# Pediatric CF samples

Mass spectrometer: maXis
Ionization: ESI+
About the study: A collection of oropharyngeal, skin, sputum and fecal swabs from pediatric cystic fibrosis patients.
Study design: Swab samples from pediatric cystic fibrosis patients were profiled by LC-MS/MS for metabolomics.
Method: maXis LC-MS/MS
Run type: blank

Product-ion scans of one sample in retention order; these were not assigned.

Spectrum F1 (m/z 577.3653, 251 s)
133.0864 | 26%; 144.0749 | 7%; 177.1086 | 9%;
210.1114 | 4%; 219.1398 | 4%; 221.1365 | 8%;
233.0849 | 8%; 251.0834 | 4%; 261.1042 | 5%;
283.1777 | 7%; 327.2042 | 5%; 337.1037 | 12%;
338.0534 | 4%; 365.1352 | 100%; 365.1963 | 6%;
365.2225 | 4%; 366.1388 | 27%; 367.1335 | 6%;
367.1721 | 8%; 367.2069 | 7%; 368.9947 | 4%;
369.1889 | 6%; 387.0000 | 6%; 421.1047 | 5%;
435.2270 | 4%; 472.1417 | 4%; 575.3174 | 5%;
575.6857 | 5%

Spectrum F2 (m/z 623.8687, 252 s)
89.0604 | 30%; 91.0553 | 9%; 131.0723 | 8%;
133.0857 | 100%; 166.0889 | 13%; 177.1099 | 50%;
179.0633 | 8%; 187.1089 | 12%; 188.1042 | 18%;
199.1260 | 14%; 221.1389 | 19%; 232.1278 | 9%;
233.0763 | 20%; 239.1460 | 13%; 265.1681 | 8%;
276.1544 | 15%; 283.1724 | 49%; 309.1863 | 10%;
331.1703 | 15%; 365.1327 | 17%; 381.0707 | 9%;
548.6973 | 8%; 611.3253 | 9%; 613.3840 | 8%;
615.3405 | 11%; 615.8603 | 16%; 622.0199 | 35%;
623.8715 | 10%

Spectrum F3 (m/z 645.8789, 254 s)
89.0586 | 20%; 117.0938 | 12%; 131.0711 | 14%;
133.0860 | 100%; 134.0901 | 22%; 166.0890 | 35%;
177.1176 | 19%; 188.1003 | 27%; 210.1144 | 19%;
221.1403 | 30%; 232.1274 | 16%; 267.1665 | 17%;
283.1729 | 32%; 289.0843 | 11%; 305.1393 | 17%;
309.1957 | 21%; 399.1835 | 11%; 409.0418 | 12%;
417.1008 | 11%; 417.1558 | 12%; 473.1067 | 11%;
479.1314 | 11%; 529.2875 | 11%; 643.2347 | 16%;
643.4299 | 12%; 644.2128 | 12%; 644.2474 | 15%;
645.8713 | 26%

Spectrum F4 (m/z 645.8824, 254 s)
87.0445 | 15%; 89.0583 | 61%; 111.0736 | 17%;
133.0865 | 100%; 144.0749 | 12%; 164.1028 | 11%;
166.0888 | 20%; 177.1124 | 86%; 178.1156 | 25%;
188.1035 | 29%; 210.1131 | 17%; 221.1372 | 40%;
232.1295 | 10%; 249.0512 | 16%; 265.1609 | 13%;
275.1566 | 11%; 283.1642 | 11%; 309.1826 | 11%;
327.2068 | 12%; 328.1997 | 13%; 353.2111 | 15%;
417.1533 | 10%; 479.9222 | 11%; 613.3206 | 12%;
636.4824 | 11%; 637.3686 | 18%; 643.3928 | 14%;
645.8835 | 29%

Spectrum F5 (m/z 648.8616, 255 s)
89.0607 | 12%; 124.1017 | 10%; 133.0864 | 14%;
135.0933 | 8%; 177.1108 | 39%; 210.1159 | 8%;
233.0779 | 9%; 277.1014 | 9%; 283.1751 | 12%;
309.1924 | 10%; 337.1072 | 43%; 352.2006 | 9%;
395.2534 | 10%; 427.3668 | 11%; 437.2042 | 9%;
441.0968 | 8%; 459.0516 | 8%; 469.4294 | 8%;
475.0868 | 8%; 508.2835 | 9%; 509.1859 | 10%;
511.1154 | 8%; 561.2496 | 8%; 592.1439 | 9%;
638.3809 | 8%; 645.3492 | 16%; 645.8854 | 16%;
648.8627 | 100%

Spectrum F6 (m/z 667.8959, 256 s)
89.0590 | 26%; 123.0755 | 14%; 133.0876 | 100%;
155.0981 | 14%; 159.0985 | 18%; 166.0919 | 32%;
177.1088 | 63%; 221.1364 | 18%; 232.1223 | 25%;
233.0783 | 18%; 255.1533 | 13%; 265.1621 | 14%;
283.1718 | 23%; 307.1553 | 21%; 309.1925 | 37%;
317.6974 | 12%; 327.2014 | 14%; 344.1292 | 12%;
351.1783 | 15%; 382.1492 | 11%; 393.1698 | 21%;
443.2663 | 16%; 463.7723 | 13%; 493.2651 | 12%;
545.6998 | 12%; 656.9066 | 26%; 659.3617 | 12%;
667.8959 | 47%

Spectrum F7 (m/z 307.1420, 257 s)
155.0372 | 16%; 173.0486 | 13%; 191.0587 | 40%;
192.0580 | 3%; 209.0694 | 100%; 210.0738 | 6%;
211.0694 | 4%; 215.0233 | 3%; 227.0795 | 11%;
305.1585 | 2%

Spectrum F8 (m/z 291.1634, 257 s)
119.0847 | 2%; 139.0585 | 6%; 157.0408 | 2%;
157.0671 | 6%; 173.0419 | 2%; 175.0802 | 18%;
176.0814 | 4%; 177.0866 | 2%; 190.9542 | 3%;
191.0665 | 2%; 193.0914 | 100%; 193.1827 | 2%;
194.0930 | 15%; 195.0861 | 10%; 209.0699 | 18%;
213.0961 | 5%; 221.1120 | 2%; 227.0793 | 5%;
231.1059 | 7%; 232.1108 | 4%; 237.1343 | 2%;
245.1231 | 2%; 255.1450 | 5%; 256.1443 | 3%;
257.1238 | 3%; 273.1535 | 13%; 274.1548 | 4%;
275.1537 | 2%

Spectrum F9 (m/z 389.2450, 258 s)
124.0514 | 2%; 138.0982 | 3%; 172.0723 | 3%;
175.0787 | 3%; 176.0777 | 3%; 191.0537 | 3%;
193.0578 | 2%; 193.0926 | 36%; 194.0972 | 5%;
195.0897 | 8%; 197.0443 | 3%; 209.0686 | 15%;
210.0810 | 4%; 213.1053 | 3%; 224.1056 | 3%;
231.1090 | 13%; 232.0866 | 3%; 233.0733 | 3%;
245.1548 | 2%; 245.8369 | 2%; 260.0443 | 2%;
273.1526 | 14%; 291.1645 | 6%; 292.1628 | 3%;
307.2181 | 2%; 349.0978 | 3%; 387.2284 | 3%;
389.2485 | 100%

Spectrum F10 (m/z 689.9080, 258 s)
89.0606 | 33%; 125.0575 | 16%; 133.0855 | 100%;
151.0373 | 17%; 157.1044 | 15%; 161.1241 | 14%;
166.0922 | 16%; 175.0971 | 29%; 177.1118 | 41%;
178.1144 | 20%; 199.1270 | 15%; 210.0856 | 14%;
221.1334 | 39%; 232.1260 | 25%; 233.0757 | 16%;
254.1434 | 38%; 276.1413 | 17%; 283.1812 | 18%;
310.1971 | 20%; 327.2015 | 23%; 365.1540 | 22%;
373.1230 | 17%; 397.2500 | 18%; 570.5164 | 16%;
641.3425 | 15%; 678.9282 | 16%; 681.8973 | 20%;
689.9036 | 49%

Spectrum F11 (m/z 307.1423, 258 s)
137.0906 | 3%; 155.0378 | 5%; 156.0544 | 2%;
163.0340 | 3%; 173.0484 | 15%; 174.0500 | 2%;
181.0858 | 2%; 191.0579 | 29%; 193.0914 | 4%;
200.0435 | 3%; 209.0681 | 100%; 210.0724 | 8%;
215.0174 | 2%; 220.9778 | 2%; 227.0763 | 5%;
232.0884 | 2%; 250.9096 | 2%

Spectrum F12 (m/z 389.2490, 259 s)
93.0675 | 2%; 123.0282 | 2%; 148.9395 | 2%;
175.0751 | 3%; 179.0800 | 2%; 186.0519 | 2%;
189.0208 | 2%; 190.9616 | 2%; 191.0573 | 2%;
193.0670 | 2%; 193.0897 | 15%; 194.0978 | 3%;
209.0676 | 6%; 209.1774 | 2%; 223.0439 | 2%;
225.0573 | 2%; 231.1069 | 4%; 233.0816 | 2%;
250.0967 | 3%; 255.1388 | 2%; 260.1372 | 2%;
267.0542 | 3%; 273.0569 | 2%; 273.1526 | 2%;
275.1567 | 2%; 291.1658 | 2%; 303.1830 | 2%;
389.2500 | 100%

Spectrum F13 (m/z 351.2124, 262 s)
105.0341 | 19%; 121.0318 | 13%; 121.0999 | 8%;
131.0816 | 7%; 136.0832 | 9%; 137.0611 | 10%;
138.0642 | 9%; 165.0538 | 7%; 177.0819 | 8%;
192.0676 | 8%; 193.0550 | 8%; 197.0056 | 12%;
207.0676 | 8%; 207.1434 | 17%; 209.0784 | 10%;
215.0230 | 19%; 218.0945 | 11%; 219.0337 | 8%;
221.1186 | 8%; 226.0533 | 12%; 229.0245 | 8%;
230.0460 | 8%; 237.1209 | 9%; 249.0671 | 9%;
251.0694 | 8%; 253.0939 | 8%; 349.1977 | 17%;
351.2097 | 100%

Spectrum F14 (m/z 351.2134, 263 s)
123.0789 | 5%; 133.1000 | 6%; 136.8985 | 5%;
146.0921 | 4%; 149.0531 | 9%; 150.0494 | 4%;
162.0621 | 6%; 175.0627 | 5%; 186.9778 | 4%;
193.9916 | 4%; 199.0399 | 10%; 207.0644 | 4%;
210.0700 | 4%; 210.8883 | 5%; 215.0229 | 5%;
232.1009 | 5%; 241.0863 | 4%; 251.1187 | 4%;
253.0763 | 4%; 263.0541 | 4%; 267.0506 | 5%;
281.1034 | 4%; 287.1620 | 5%; 309.0231 | 4%;
312.9885 | 4%; 333.2007 | 11%; 349.1961 | 13%;
351.2145 | 100%

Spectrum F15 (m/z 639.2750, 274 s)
143.0847 | 9%; 151.0748 | 15%; 157.1037 | 8%;
175.1118 | 8%; 177.1198 | 8%; 193.0840 | 8%;
209.1275 | 10%; 244.1379 | 8%; 257.1303 | 7%;
282.1661 | 8%; 297.1448 | 7%; 311.1211 | 11%;
325.1569 | 11%; 335.1738 | 13%; 337.1022 | 23%;
349.1520 | 8%; 365.1366 | 9%; 377.1569 | 7%;
377.2270 | 7%; 427.1024 | 9%; 427.7979 | 8%;
479.0979 | 7%; 508.2394 | 7%; 510.2936 | 7%;
584.1323 | 7%; 591.3341 | 8%; 595.3100 | 7%;
639.2734 | 100%

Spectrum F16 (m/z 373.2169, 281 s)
85.0662 | 8%; 101.0596 | 8%; 105.0730 | 10%;
109.0642 | 13%; 109.0980 | 7%; 124.1005 | 8%;
124.9929 | 8%; 135.0769 | 7%; 137.0911 | 8%;
139.0094 | 9%; 157.1024 | 8%; 159.1146 | 10%;
160.9906 | 7%; 178.0795 | 9%; 183.0529 | 7%;
197.1332 | 8%; 199.0686 | 8%; 215.0563 | 17%;
222.9094 | 7%; 229.0730 | 11%; 240.1143 | 8%;
247.0804 | 15%; 249.1117 | 10%; 255.1752 | 8%;
265.1760 | 8%; 269.1251 | 8%; 339.1998 | 8%;
373.2158 | 100%

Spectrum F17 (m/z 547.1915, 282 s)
81.0340 | 5%; 137.0575 | 5%; 149.0954 | 6%;
155.1123 | 4%; 207.0967 | 4%; 217.0276 | 5%;
233.0771 | 14%; 247.1646 | 4%; 275.1187 | 4%;
277.1030 | 5%; 282.0409 | 4%; 296.0132 | 4%;
296.8850 | 4%; 307.1464 | 5%; 309.1294 | 5%;
321.1680 | 9%; 331.1897 | 6%; 332.0734 | 4%;
335.1715 | 8%; 335.2147 | 5%; 337.1040 | 100%;
338.1072 | 20%; 350.1849 | 5%; 385.9944 | 5%;
393.1996 | 4%; 394.6802 | 4%; 482.9626 | 4%;
540.8175 | 4%

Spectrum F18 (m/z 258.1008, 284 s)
105.0336 | 100%; 105.0856 | 2%; 106.0373 | 20%;
115.0070 | 3%; 119.0910 | 2%; 145.0166 | 3%;
160.9885 | 6%; 163.0746 | 45%; 164.0782 | 8%;
165.0812 | 2%; 166.0001 | 2%; 178.9982 | 3%;
184.0040 | 3%; 191.0561 | 2%; 197.0105 | 13%;
210.0729 | 2%; 215.0213 | 20%; 216.0242 | 4%;
217.0252 | 2%; 217.1313 | 2%; 231.0846 | 2%;
233.0348 | 4%; 234.0377 | 2%; 239.0492 | 3%;
241.1159 | 2%; 246.1197 | 2%; 255.0608 | 2%

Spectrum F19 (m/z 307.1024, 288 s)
97.0162 | 6%; 105.0341 | 39%; 121.0323 | 8%;
136.0526 | 7%; 137.0079 | 7%; 149.0956 | 6%;
155.0692 | 7%; 161.0444 | 6%; 163.0237 | 7%;
165.0742 | 6%; 173.0202 | 6%; 179.0020 | 7%;
181.0354 | 34%; 182.0390 | 7%; 185.9383 | 7%;
192.8829 | 6%; 194.9094 | 7%; 199.0447 | 100%;
200.0478 | 17%; 201.0390 | 6%; 201.0562 | 6%;
203.0535 | 8%; 221.0672 | 13%; 222.0625 | 10%;
239.0752 | 14%; 240.0677 | 7%; 257.0674 | 6%;
261.0913 | 7%

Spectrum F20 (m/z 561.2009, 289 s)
149.0157 | 4%; 160.9890 | 14%; 179.0034 | 9%;
197.0107 | 19%; 215.0225 | 80%; 216.0294 | 6%;
237.0518 | 4%; 255.0517 | 8%; 261.1094 | 35%;
262.1080 | 7%; 277.0730 | 12%; 295.0871 | 37%;
296.0930 | 5%; 313.0957 | 77%; 314.0964 | 8%;
320.1570 | 5%; 321.1658 | 9%; 323.0793 | 100%;
323.1508 | 12%; 323.1830 | 7%; 324.0826 | 25%;
325.1927 | 13%; 335.0676 | 6%; 341.0904 | 58%;
342.0909 | 7%; 344.0636 | 6%; 351.1432 | 4%;
467.0102 | 5%

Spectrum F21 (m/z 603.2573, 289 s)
127.0751 | 4%; 195.0570 | 4%; 199.1311 | 5%;
205.1152 | 4%; 215.0237 | 6%; 248.0932 | 4%;
261.1094 | 42%; 283.1693 | 3%; 307.1385 | 4%;
313.0945 | 4%; 315.0786 | 3%; 334.0813 | 5%;
355.0495 | 4%; 359.0604 | 5%; 362.1503 | 4%;
363.1703 | 5%; 364.1739 | 5%; 365.1353 | 100%;
365.1853 | 5%; 366.1357 | 23%; 366.1869 | 5%;
367.1288 | 7%; 367.1997 | 5%; 368.1107 | 4%;
368.1833 | 4%; 430.1369 | 4%; 469.1057 | 4%;
533.3380 | 4%

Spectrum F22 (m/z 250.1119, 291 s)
81.0178 | 7%; 99.0274 | 8%; 105.0335 | 68%;
106.0367 | 7%; 133.0348 | 5%; 135.0496 | 14%;
137.0468 | 5%; 145.0175 | 7%; 150.0943 | 3%;
163.0227 | 7%; 163.0745 | 9%; 175.0802 | 4%;
181.0338 | 18%; 193.0915 | 4%; 199.0445 | 100%;
200.0474 | 18%; 201.0429 | 14%; 203.0521 | 13%;
205.0502 | 4%; 215.0207 | 4%; 219.1150 | 4%;
221.0654 | 41%; 222.0650 | 10%; 235.0406 | 5%;
239.0752 | 62%; 240.0735 | 8%; 241.0721 | 17%;
242.0732 | 4%

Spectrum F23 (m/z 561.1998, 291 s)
160.9942 | 8%; 163.0790 | 3%; 179.0007 | 8%;
197.0114 | 15%; 215.0228 | 45%; 216.0260 | 4%;
233.0326 | 3%; 237.0423 | 3%; 255.0483 | 4%;
261.1086 | 18%; 262.1163 | 5%; 277.0734 | 9%;
295.0850 | 34%; 296.0923 | 3%; 313.0945 | 48%;
314.1001 | 6%; 321.1732 | 3%; 323.0787 | 100%;
323.1422 | 4%; 323.1797 | 3%; 324.0796 | 11%;
325.1986 | 5%; 326.0572 | 3%; 335.0644 | 8%;
341.0914 | 53%; 342.0919 | 10%; 393.0491 | 2%;
399.1063 | 3%

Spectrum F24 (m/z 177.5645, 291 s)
77.0384 | 5%; 77.0608 | 10%; 96.9453 | 7%;
105.0343 | 100%; 106.0390 | 10%; 112.9889 | 21%;
115.0095 | 15%; 119.0497 | 6%; 131.0035 | 10%;
133.0185 | 10%; 149.0103 | 8%; 149.0929 | 5%;
151.0282 | 15%; 151.0620 | 4%; 159.0273 | 4%;
161.0715 | 4%; 169.0396 | 10%

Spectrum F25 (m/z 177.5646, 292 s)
77.0384 | 13%; 96.9944 | 7%; 105.0335 | 100%;
107.0726 | 6%; 115.0037 | 12%; 119.0472 | 8%;
120.0309 | 5%; 128.0558 | 6%; 129.0682 | 5%;
133.0179 | 17%; 148.9998 | 6%; 151.0274 | 33%;
159.0343 | 6%; 159.0607 | 4%; 160.9923 | 5%;
163.0261 | 6%; 164.9325 | 5%; 167.0220 | 8%;
169.0371 | 6%; 171.0276 | 4%; 173.0462 | 4%

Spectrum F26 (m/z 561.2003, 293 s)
160.9875 | 8%; 178.9997 | 12%; 197.0118 | 22%;
207.0530 | 4%; 215.0215 | 64%; 233.0303 | 6%;
237.0387 | 6%; 252.0867 | 3%; 255.0495 | 7%;
261.1085 | 28%; 262.1152 | 7%; 277.0724 | 15%;
278.0692 | 3%; 295.0832 | 29%; 296.0882 | 3%;
313.0939 | 31%; 314.0950 | 8%; 315.0949 | 3%;
321.1583 | 5%; 321.1974 | 4%; 323.0786 | 100%;
323.1788 | 3%; 324.0801 | 13%; 325.1936 | 6%;
337.1023 | 3%; 341.0897 | 43%; 342.0935 | 6%;
343.0986 | 7%

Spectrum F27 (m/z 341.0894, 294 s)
86.9400 | 6%; 99.0465 | 9%; 105.0338 | 19%;
137.0943 | 6%; 145.0614 | 8%; 160.9897 | 27%;
176.0101 | 8%; 179.0025 | 11%; 181.0523 | 8%;
184.0027 | 12%; 185.0405 | 9%; 189.0954 | 9%;
189.1202 | 7%; 197.0105 | 36%; 198.0184 | 11%;
201.0381 | 6%; 202.0218 | 16%; 211.0811 | 9%;
215.0229 | 100%; 216.0257 | 17%; 226.0624 | 6%;
229.0855 | 6%; 230.9930 | 7%; 233.0383 | 18%;
277.0757 | 6%; 285.0646 | 6%; 295.0885 | 15%;
323.0839 | 7%

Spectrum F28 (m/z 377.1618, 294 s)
105.0328 | 32%; 148.0408 | 4%; 160.9901 | 19%;
163.0737 | 5%; 173.0453 | 5%; 179.0015 | 24%;
191.0581 | 17%; 197.0116 | 25%; 197.0802 | 40%;
206.0857 | 8%; 209.0679 | 21%; 215.0215 | 64%;
216.0287 | 7%; 219.0242 | 4%; 233.0324 | 7%;
237.0431 | 5%; 255.0560 | 12%; 256.0594 | 6%;
258.1009 | 100%; 267.1087 | 5%; 277.0759 | 24%;
289.1320 | 5%; 295.0858 | 50%; 296.0945 | 6%;
313.0941 | 40%; 314.0945 | 5%; 319.0448 | 5%;
337.0976 | 4%

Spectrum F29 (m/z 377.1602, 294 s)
105.0335 | 24%; 145.0694 | 4%; 160.9902 | 10%;
163.0756 | 4%; 173.0473 | 4%; 177.0668 | 4%;
179.0007 | 12%; 180.0033 | 3%; 191.0575 | 10%;
197.0099 | 19%; 197.0820 | 35%; 206.0860 | 9%;
209.0660 | 14%; 215.0215 | 52%; 216.0236 | 7%;
233.0344 | 8%; 237.0442 | 3%; 255.0515 | 5%;
258.0999 | 100%; 259.1040 | 8%; 277.0734 | 18%;
278.0799 | 3%; 289.1311 | 3%; 295.0834 | 51%;
296.0898 | 5%; 313.0942 | 36%; 314.0972 | 6%;
319.0457 | 5%

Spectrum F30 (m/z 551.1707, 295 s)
133.9689 | 5%; 160.9931 | 13%; 179.0015 | 24%;
197.0123 | 24%; 198.0120 | 5%; 215.0209 | 85%;
216.0240 | 5%; 219.0353 | 5%; 233.0341 | 10%;
237.0454 | 7%; 255.0548 | 14%; 261.1079 | 17%;
277.0729 | 23%; 278.0812 | 6%; 295.0847 | 86%;
296.0888 | 11%; 313.0488 | 27%; 313.0960 | 100%;
314.0987 | 12%; 315.0469 | 5%; 331.0611 | 73%;
332.0620 | 9%; 333.0588 | 21%; 349.0649 | 5%;
399.1097 | 10%; 417.1146 | 5%; 467.0171 | 5%;
515.1926 | 11%

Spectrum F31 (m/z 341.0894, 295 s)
77.0381 | 7%; 91.0562 | 5%; 105.0341 | 20%;
106.0382 | 5%; 130.9988 | 5%; 149.0565 | 8%;
160.9916 | 27%; 164.1185 | 5%; 178.9983 | 19%;
181.0516 | 5%; 182.9704 | 5%; 193.0406 | 5%;
196.0531 | 5%; 197.0158 | 26%; 200.9849 | 6%;
201.0437 | 6%; 202.0131 | 5%; 202.1097 | 6%;
203.0274 | 10%; 212.9971 | 7%; 214.0543 | 5%;
214.9851 | 6%; 215.0226 | 100%; 233.0825 | 5%;
235.0234 | 6%; 247.0846 | 6%; 252.0762 | 4%;
277.0561 | 6%

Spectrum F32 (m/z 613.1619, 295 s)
215.0222 | 5%; 221.0696 | 3%; 253.0036 | 6%;
261.1074 | 13%; 262.1074 | 4%; 271.0145 | 19%;
277.0716 | 6%; 289.0278 | 4%; 295.0836 | 8%;
296.0855 | 4%; 299.1136 | 2%; 313.0958 | 11%;
314.0954 | 4%; 329.0856 | 10%; 335.0456 | 4%;
355.0362 | 2%; 375.0396 | 57%; 375.1815 | 4%;
376.0512 | 4%; 377.0509 | 5%; 377.1715 | 4%;
393.0510 | 100%; 394.0517 | 12%; 394.2256 | 2%;
395.0414 | 6%; 456.1068 | 2%; 457.0991 | 3%;
467.0237 | 2%

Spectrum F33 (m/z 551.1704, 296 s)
105.0346 | 5%; 160.9898 | 13%; 163.0747 | 27%;
179.0051 | 12%; 191.0558 | 5%; 197.0115 | 29%;
215.0211 | 66%; 233.0331 | 11%; 237.0427 | 7%;
255.0531 | 13%; 258.1018 | 5%; 261.1080 | 16%;
277.0739 | 23%; 278.0860 | 5%; 295.0834 | 85%;
296.0874 | 8%; 313.0506 | 11%; 313.0938 | 100%;
313.1385 | 4%; 313.1619 | 5%; 314.0969 | 6%;
315.0475 | 14%; 331.0598 | 65%; 332.0598 | 10%;
333.0579 | 13%; 341.0912 | 5%; 399.1151 | 9%;
516.1972 | 4%

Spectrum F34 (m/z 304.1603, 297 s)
105.0299 | 10%; 149.0115 | 8%; 160.9919 | 22%;
178.9990 | 24%; 191.0596 | 17%; 192.0573 | 9%;
197.0117 | 50%; 199.0448 | 27%; 207.0540 | 11%;
211.0639 | 18%; 215.0225 | 100%; 219.0880 | 14%;
223.0913 | 10%; 229.0745 | 15%; 233.0338 | 12%;
239.0748 | 15%; 243.0871 | 14%; 245.0732 | 11%;
247.0876 | 41%; 251.1014 | 11%; 261.1027 | 10%;
263.0793 | 29%; 264.0809 | 11%; 269.1078 | 32%;
273.1086 | 14%; 287.1156 | 30%; 288.1261 | 14%;
295.0789 | 9%

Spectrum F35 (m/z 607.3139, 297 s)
107.0841 | 2%; 229.0727 | 3%; 247.0838 | 7%;
261.1079 | 4%; 262.1158 | 3%; 269.1036 | 6%;
287.1162 | 9%; 351.1841 | 12%; 352.1815 | 2%;
365.1305 | 2%; 366.1376 | 5%; 367.1465 | 3%;
369.1936 | 46%; 370.1974 | 9%; 371.1960 | 4%;
387.2029 | 100%; 388.2095 | 19%; 389.2137 | 6%;
607.3156 | 5%

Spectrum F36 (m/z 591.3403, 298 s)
231.1076 | 6%; 232.1059 | 3%; 253.1285 | 4%;
261.1086 | 100%; 262.1110 | 10%; 271.1393 | 9%;
272.1386 | 3%; 273.1450 | 2%; 277.1454 | 2%;
335.2076 | 14%; 336.2081 | 4%; 337.0959 | 2%;
337.2039 | 3%; 351.1736 | 5%; 353.2266 | 97%;
354.2313 | 27%; 355.2198 | 3%; 371.2271 | 25%;
372.2308 | 8%; 373.2335 | 2%

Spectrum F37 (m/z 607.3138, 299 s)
123.1043 | 6%; 161.0181 | 5%; 173.1257 | 5%;
229.0775 | 5%; 239.0759 | 5%; 246.9797 | 5%;
247.0844 | 13%; 261.1053 | 23%; 269.1015 | 13%;
287.1133 | 27%; 333.1686 | 5%; 336.1538 | 5%;
337.1008 | 6%; 351.1802 | 26%; 365.1332 | 11%;
366.1414 | 16%; 367.1387 | 8%; 367.1941 | 6%;
369.1933 | 98%; 370.1993 | 27%; 371.1931 | 5%;
387.0993 | 5%; 387.2030 | 100%; 388.2083 | 16%;
389.2104 | 8%; 434.7554 | 6%; 457.1941 | 5%;
605.3515 | 5%

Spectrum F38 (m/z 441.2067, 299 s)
95.0829 | 9%; 163.1504 | 9%; 171.0288 | 8%;
179.0945 | 8%; 199.0989 | 8%; 215.0601 | 9%;
215.0892 | 10%; 223.0880 | 10%; 233.0811 | 22%;
241.1099 | 9%; 245.0739 | 11%; 247.0777 | 11%;
247.1067 | 19%; 248.1010 | 13%; 254.0940 | 10%;
261.1111 | 26%; 263.0730 | 7%; 267.0903 | 7%;
268.1075 | 7%; 277.0707 | 12%; 284.1828 | 9%;
285.1135 | 20%; 286.1170 | 10%; 286.9571 | 7%;
343.0488 | 8%; 355.8813 | 7%; 401.1476 | 8%;
441.2120 | 100%

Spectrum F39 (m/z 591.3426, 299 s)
113.0566 | 3%; 160.9939 | 2%; 215.0201 | 3%;
231.1039 | 4%; 235.1131 | 4%; 255.0556 | 4%;
261.0637 | 3%; 261.1089 | 100%; 262.1129 | 13%;
271.1462 | 3%; 317.1942 | 4%; 335.2017 | 14%;
336.2047 | 7%; 351.1198 | 3%; 351.1803 | 5%;
351.2138 | 4%; 353.1666 | 3%; 353.2275 | 98%;
354.2298 | 15%; 355.2166 | 5%; 366.1389 | 3%;
371.2300 | 20%; 372.2342 | 6%; 373.2216 | 4%;
385.0779 | 3%; 393.2235 | 4%; 431.1875 | 3%;
451.0568 | 4%

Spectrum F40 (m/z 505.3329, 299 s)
172.0598 | 1%; 215.0220 | 5%; 216.0232 | 2%;
245.0618 | 1%; 249.1478 | 2%; 261.1079 | 15%;
262.1142 | 2%; 263.1099 | 3%; 265.1384 | 5%;
265.1805 | 3%; 267.1551 | 66%; 268.1546 | 3%;
335.0340 | 1%; 447.1646 | 2%; 448.1688 | 1%;
505.3333 | 100%

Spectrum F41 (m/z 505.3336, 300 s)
111.0802 | 2%; 131.0883 | 2%; 149.0597 | 2%;
159.1188 | 2%; 163.0757 | 2%; 181.0815 | 1%;
197.0058 | 3%; 215.0231 | 7%; 217.1447 | 2%;
235.1303 | 2%; 247.0855 | 2%; 249.1463 | 2%;
259.0893 | 1%; 261.1100 | 21%; 262.1169 | 5%;
263.1227 | 1%; 264.1252 | 1%; 265.1398 | 7%;
267.1189 | 2%; 267.1559 | 52%; 268.1589 | 10%;
278.0767 | 1%; 295.0876 | 3%; 295.1361 | 2%;
350.1637 | 1%; 454.8949 | 1%; 503.2842 | 2%;
505.3359 | 100%

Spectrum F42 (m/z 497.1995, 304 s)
117.0707 | 2%; 133.0992 | 4%; 175.1074 | 3%;
257.1142 | 3%; 259.0932 | 14%; 261.1084 | 100%;
262.1120 | 14%; 317.1331 | 3%; 377.1571 | 7%;
378.1557 | 2%; 437.1744 | 9%; 438.1844 | 2%;
497.1967 | 13%

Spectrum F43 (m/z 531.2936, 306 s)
90.9768 | 5%; 150.1372 | 7%; 159.1175 | 5%;
183.0996 | 14%; 197.0141 | 6%; 219.1239 | 6%;
231.1891 | 6%; 233.0723 | 9%; 235.1373 | 6%;
235.1592 | 8%; 248.1337 | 5%; 261.1087 | 100%;
275.0888 | 8%; 282.0601 | 5%; 293.1706 | 17%;
294.1782 | 8%; 297.1120 | 7%; 321.1759 | 6%;
339.2078 | 5%; 374.1071 | 8%; 381.1452 | 5%;
402.2011 | 5%; 405.0658 | 7%; 407.0652 | 6%;
410.9308 | 6%; 417.2530 | 6%; 511.2091 | 7%;
529.3471 | 5%

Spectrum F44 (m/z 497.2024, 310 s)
117.0720 | 4%; 121.0626 | 2%; 133.1024 | 2%;
175.1084 | 6%; 259.0919 | 63%; 260.0959 | 7%;
261.1091 | 100%; 262.1117 | 17%; 317.1332 | 2%;
337.1035 | 3%; 377.1570 | 10%; 378.1627 | 3%;
437.1801 | 10%; 438.1781 | 3%; 497.2031 | 5%

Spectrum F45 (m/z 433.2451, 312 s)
97.1024 | 15%; 107.0845 | 13%; 117.0667 | 11%;
125.0968 | 13%; 139.1131 | 8%; 146.0636 | 10%;
149.0561 | 17%; 155.9811 | 10%; 171.1022 | 19%;
172.1059 | 11%; 189.1094 | 59%; 194.9233 | 10%;
203.0503 | 10%; 223.1274 | 9%; 227.1256 | 100%;
228.1356 | 13%; 233.0824 | 12%; 245.1374 | 50%;
263.2062 | 9%; 283.1324 | 9%; 314.1547 | 9%;
332.1613 | 10%; 349.1499 | 9%; 375.2115 | 8%;
397.2195 | 16%; 415.2328 | 10%; 416.2275 | 9%;
418.1737 | 8%

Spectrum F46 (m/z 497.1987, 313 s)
105.0697 | 3%; 129.0938 | 2%; 137.1442 | 2%;
157.0995 | 4%; 175.1113 | 3%; 179.0195 | 2%;
199.0734 | 2%; 205.0846 | 2%; 233.0749 | 5%;
235.1280 | 4%; 245.0735 | 2%; 259.0938 | 17%;
261.1084 | 100%; 262.1104 | 11%; 305.1791 | 2%;
317.1349 | 3%; 342.8200 | 2%; 353.0439 | 2%;
360.8074 | 2%; 365.1669 | 3%; 377.1556 | 11%;
420.2457 | 3%; 423.1997 | 2%; 437.1749 | 11%;
438.1793 | 5%; 439.1905 | 2%; 494.2576 | 3%;
497.2005 | 12%

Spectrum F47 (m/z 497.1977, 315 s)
105.0695 | 3%; 111.0812 | 2%; 123.0819 | 2%;
131.0796 | 3%; 157.1037 | 4%; 175.1119 | 7%;
178.9983 | 3%; 195.0588 | 2%; 200.0405 | 2%;
231.0070 | 3%; 235.1302 | 6%; 259.0964 | 16%;
261.1091 | 100%; 262.1136 | 10%; 290.1244 | 3%;
291.7948 | 3%; 298.1970 | 2%; 299.1656 | 3%;
317.1331 | 5%; 339.1407 | 3%; 345.1097 | 3%;
346.1746 | 3%; 354.2027 | 3%; 377.1553 | 6%;
395.4819 | 5%; 415.0275 | 3%; 437.1780 | 12%;
497.2039 | 10%

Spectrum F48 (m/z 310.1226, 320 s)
88.9877 | 5%; 89.0049 | 6%; 91.0565 | 7%;
98.9742 | 8%; 98.9913 | 6%; 99.0064 | 5%;
100.0195 | 17%; 102.8842 | 6%; 105.0302 | 5%;
116.0157 | 100%; 117.0219 | 12%; 120.9957 | 5%;
137.0595 | 5%; 159.0760 | 8%; 166.9558 | 53%;
166.9934 | 5%; 167.9617 | 9%; 168.9493 | 11%;
181.1402 | 5%; 194.9039 | 10%; 201.0560 | 6%;
205.1210 | 7%; 213.0510 | 6%; 218.0648 | 6%;
223.1035 | 8%; 228.1271 | 5%; 257.1195 | 6%;
271.1350 | 5%

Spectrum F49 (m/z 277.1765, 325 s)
77.0384 | 18%; 79.0193 | 11%; 93.0712 | 14%;
105.0330 | 29%; 105.0563 | 13%; 106.9434 | 13%;
117.0676 | 26%; 123.0831 | 15%; 128.0621 | 17%;
129.0678 | 18%; 135.0440 | 11%; 137.0540 | 11%;
164.9482 | 13%; 179.0801 | 11%; 181.0539 | 15%;
186.0968 | 14%; 187.0631 | 13%; 191.0600 | 14%;
199.0433 | 35%; 221.1152 | 15%; 227.0973 | 13%;
231.0845 | 11%; 233.0280 | 12%; 235.0844 | 20%;
239.0826 | 14%; 247.0834 | 15%; 271.1162 | 12%;
277.1775 | 100%

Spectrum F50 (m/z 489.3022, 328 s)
105.0402 | 5%; 105.0687 | 5%; 125.0984 | 6%;
151.0822 | 7%; 161.1070 | 5%; 167.0625 | 5%;
171.1027 | 5%; 175.1347 | 5%; 261.1089 | 29%;
263.1660 | 6%; 276.8391 | 6%; 277.1489 | 6%;
277.1796 | 6%; 279.1004 | 5%; 293.0558 | 6%;
296.0902 | 5%; 298.2069 | 5%; 305.8618 | 5%;
330.0534 | 6%; 330.8289 | 6%; 343.1788 | 5%;
349.1761 | 5%; 349.9173 | 6%; 393.0450 | 5%;
447.3006 | 5%; 451.1812 | 5%; 472.2812 | 6%;
489.3030 | 100%

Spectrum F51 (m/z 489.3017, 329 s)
84.0426 | 9%; 105.0361 | 9%; 119.0875 | 9%;
125.0614 | 8%; 139.1199 | 10%; 147.0792 | 10%;
149.0217 | 12%; 159.0816 | 11%; 165.0876 | 8%;
171.1019 | 9%; 175.1023 | 8%; 189.1079 | 9%;
199.1210 | 10%; 233.0768 | 19%; 251.0909 | 8%;
261.1088 | 51%; 265.1629 | 10%; 271.0269 | 10%;
275.0884 | 12%; 277.1764 | 59%; 279.1714 | 9%;
293.0212 | 9%; 316.1029 | 10%; 333.1800 | 9%;
345.1126 | 9%; 427.1388 | 11%; 487.3208 | 9%;
489.3011 | 100%
